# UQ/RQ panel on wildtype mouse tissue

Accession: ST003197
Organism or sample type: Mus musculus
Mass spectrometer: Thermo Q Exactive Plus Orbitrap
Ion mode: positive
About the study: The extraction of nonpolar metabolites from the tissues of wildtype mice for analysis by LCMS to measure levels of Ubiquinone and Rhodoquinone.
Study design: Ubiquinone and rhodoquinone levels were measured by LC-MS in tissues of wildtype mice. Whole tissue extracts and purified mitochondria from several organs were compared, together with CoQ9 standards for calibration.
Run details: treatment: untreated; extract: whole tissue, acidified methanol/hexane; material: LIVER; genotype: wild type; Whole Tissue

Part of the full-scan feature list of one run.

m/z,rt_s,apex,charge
919.978,584,3.9e4,-
788.035,584,3.5e4,-
939.957,584,3.4e4,-
922.972,584,3.0e4,-
620.665,584,2.9e4,-
692.152,584,2.5e4,-
618.659,584,2.2e4,-
966.441,584,4.3e4,-
976.436,584,4.3e4,-
856.590,584,4.3e4,-
619.312,584,4.0e4,-
994.440,584,3.7e4,1
993.428,584,3.5e4,-
983.426,584,3.4e4,-
843.980,584,3.1e4,-
954.956,584,3.0e4,-
848.010,584,2.6e4,-
952.960,584,2.6e4,-
980.408,584,2.6e4,-
634.160,584,2.3e4,-
968.459,584,4.4e4,-
912.995,584,4.4e4,-
957.489,584,4.2e4,-
984.425,584,3.9e4,-
853.985,584,3.8e4,2
962.950,584,3.7e4,1
844.995,584,3.4e4,-
728.554,584,3.2e4,-
937.967,584,3.2e4,-
942.948,584,3.0e4,-
971.946,584,2.8e4,-
969.953,584,2.5e4,1
650.659,584,2.2e4,-
978.462,584,4.2e4,-
914.992,584,3.6e4,-
929.968,584,3.5e4,-
933.970,584,3.2e4,-
957.959,584,3.1e4,-
998.437,584,2.3e4,-
613.619,584,2.2e4,-
651.650,584,1.7e4,-
963.440,584,4.3e4,2
847.487,584,4.3e4,-
982.465,584,4.2e4,-
955.974,584,4.1e4,-
946.960,584,3.7e4,1
829.036,584,3.4e4,-
940.954,584,3.1e4,-
951.957,584,2.9e4,-
974.947,584,2.9e4,-
987.939,584,2.5e4,-
795.035,584,2.4e4,-
619.156,584,2.3e4,-
833.006,584,2.2e4,-
831.559,584,4.2e4,-
969.447,584,4.0e4,-
857.986,584,3.8e4,-
945.961,584,3.5e4,-
943.979,584,3.2e4,-
981.411,584,3.2e4,-
958.955,584,3.2e4,-
797.045,584,3.2e4,-
953.969,584,3.1e4,-
973.456,584,2.9e4,-
992.415,584,2.8e4,-
636.660,584,2.3e4,-
842.488,585,4.4e4,2
841.480,585,3.7e4,2
789.032,585,3.6e4,-
930.975,585,3.6e4,1
927.970,585,3.3e4,-
938.968,585,3.2e4,-
950.966,585,3.0e4,-
784.027,585,2.0e4,-
743.552,585,1.8e4,-
626.662,585,1.8e4,-
916.997,585,4.4e4,-
799.033,585,4.1e4,2
806.043,585,3.7e4,-
914.979,585,3.6e4,-
951.507,585,3.5e4,-
859.989,585,3.2e4,-
847.000,585,2.6e4,-
602.804,585,2.0e4,-
979.963,585,1.7e4,-
728.559,585,2.8e4,-
798.026,585,2.8e4,-
605.819,585,1.8e4,-
788.026,585,4.4e4,-
644.495,585,1.8e4,-
860.971,585,4.2e4,-
910.005,585,4.0e4,-
823.586,585,3.4e4,-
722.510,585,3.0e4,-
797.028,585,2.8e4,-
750.516,585,2.0e4,-
800.518,585,3.4e4,-
974.449,585,3.2e4,-
836.032,585,3.0e4,-
931.981,585,2.9e4,-
